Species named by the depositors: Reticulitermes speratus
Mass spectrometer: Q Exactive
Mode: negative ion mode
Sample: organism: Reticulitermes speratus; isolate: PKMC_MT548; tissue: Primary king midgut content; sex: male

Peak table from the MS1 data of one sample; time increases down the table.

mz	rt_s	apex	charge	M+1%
264.882	366	2.6e4	-	-
359.973	366	1.8e4	-	-
241.882	366	1.4e4	-	-
254.939	366	1.3e4	-	-
380.865	369	3.5e4	-	-
329.866	369	2.5e4	-	-
284.950	369	2.0e4	-	-
276.995	369	1.7e4	-	-
523.773	371	2.7e4	-	-
277.144	373	3.9e4	-	-
382.885	373	2.2e4	-	-
491.824	373	2.2e4	-	-
342.854	373	1.6e4	-	-
263.956	373	1.3e4	-	-
475.848	375	2.3e4	-	-
297.827	375	1.6e4	-	-
365.140	377	2.9e4	-	-
389.908	377	2.2e4	-	-
237.930	377	1.7e4	-	-
332.870	377	1.6e4	-	-
279.856	377	1.4e4	-	-
505.238	379	3.8e4	-	-
458.861	379	2.8e4	-	-
455.786	379	2.5e4	-	-
296.997	379	1.9e4	-	-
534.191	379	1.8e4	-	-
299.882	379	1.8e4	-	-
343.124	379	1.3e4	-	-
453.821	381	2.3e4	-	-
342.117	381	2.1e4	-	-
348.914	381	2.0e4	-	-
402.926	381	1.9e4	-	-
313.872	381	1.4e4	-	-
304.958	381	1.4e4	-	-
332.922	381	1.4e4	-	-
376.923	382	3.7e4	-	-
431.879	382	1.8e4	-	-
459.804	382	1.5e4	-	-
444.910	382	1.3e4	-	-
334.950	383	2.1e4	-	-
